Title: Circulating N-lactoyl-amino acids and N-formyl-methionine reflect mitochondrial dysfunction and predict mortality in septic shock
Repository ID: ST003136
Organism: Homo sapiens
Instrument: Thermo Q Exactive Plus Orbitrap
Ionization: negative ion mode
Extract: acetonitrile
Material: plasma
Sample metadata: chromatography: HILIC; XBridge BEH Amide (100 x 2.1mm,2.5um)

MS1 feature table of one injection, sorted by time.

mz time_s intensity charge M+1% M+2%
164.986 112 2.3e5 - - -
130.066 112 1.9e5 - - -
171.103 112 1.3e5 - - -
78.594 112 1.1e5 - - -
169.098 112 9.7e4 - - -
249.113 112 9.1e4 - - -
177.122 112 9.0e4 - - -
427.270 112 8.5e4 - - -
167.094 112 8.4e4 - - -
199.018 112 7.6e4 - - -
168.030 112 7.5e4 - - -
426.167 112 7.5e4 - - -
228.073 112 7.3e4 - - -
302.099 112 6.7e4 - - -
483.223 112 6.4e4 - - -
377.074 112 6.3e4 - - -
222.944 112 5.1e4 - - -
241.040 112 5.1e4 - - -
222.992 113 3.3e5 - - -
156.024 113 2.4e5 - - -
117.019 113 2.1e5 - - -
276.018 113 1.6e5 - - -
233.093 113 1.5e5 - - -
203.083 113 1.0e5 - - -
243.992 113 1.0e5 - - -
115.003 113 9.5e4 - - -
133.051 113 9.0e4 - - -
149.987 113 8.5e4 - - -
213.045 113 7.6e4 - - -
133.992 113 5.6e4 - - -
105.038 113 5.5e4 - - -
78.817 113 4.9e4 - - -
439.374 113 4.8e4 - - -
205.044 114 8.7e5 1 12 6
243.056 114 6.6e5 1 9 -
168.981 114 5.1e5 - - -
211.030 114 2.6e5 - - -
75.009 114 2.1e5 - - -
692.283 114 1.6e5 1 46 -
108.020 114 1.5e5 - - -
724.274 114 1.2e5 - - -
212.037 114 1.1e5 - - -
454.162 114 1.0e5 - - -
685.229 114 1.0e5 - - -
114.999 114 6.9e4 - - -
602.348 114 5.7e4 - - -
115.081 114 4.8e4 - - -
140.969 114 4.8e4 - - -
183.066 115 9.7e5 1 10 -
78.706 115 4.2e5 - - -
262.070 115 4.0e5 2 22 -
206.015 115 1.8e5 - - -
309.090 115 1.5e5 - - -
197.043 115 1.2e5 - - -
96.960 115 1.0e5 - - -
115.036 115 9.6e4 - - -
160.040 115 8.5e4 - - -
314.100 115 7.5e4 - - -
186.077 115 7.5e4 - - -
354.135 115 7.0e4 - - -
270.001 115 6.7e4 - - -
336.120 115 6.0e4 - - -
270.993 115 5.8e4 - - -
283.075 115 5.3e4 - - -
162.020 115 5.1e4 - - -
209.046 115 5.0e4 - - -
87.045 116 4.3e5 - - -
175.025 116 2.5e5 - - -
189.040 116 8.6e4 - - -
355.063 116 6.2e4 - - -
122.025 116 5.9e4 - - -
389.137 118 9.2e5 1 21 35
353.388 118 2.5e5 - - -
509.169 118 2.4e5 1 22 -
437.143 118 2.3e5 - - -
199.109 118 1.2e5 - - -
745.284 118 1.1e5 - - -
78.818 118 1.1e5 - - -
146.082 118 9.3e4 - - -
353.209 118 8.9e4 - - -
179.035 118 8.0e4 - - -
171.056 118 6.7e4 - - -
135.971 118 6.0e4 - - -
176.834 118 5.9e4 - - -
491.190 118 5.9e4 - - -
402.131 118 5.2e4 - - -
411.120 118 5.0e4 - - -
453.086 119 6.1e5 1 28 -
729.311 119 5.3e5 1 39 -
357.102 119 3.0e5 - - -
469.208 119 1.5e5 - - -
353.119 119 1.5e5 - - -
337.122 119 1.2e5 - - -
221.067 119 1.2e5 - - -
432.143 119 1.1e5 - - -
451.138 119 1.0e5 - - -
375.144 119 1.0e5 - - -
264.115 119 8.8e4 - - -
457.171 119 8.4e4 - - -
125.900 119 6.0e4 - - -
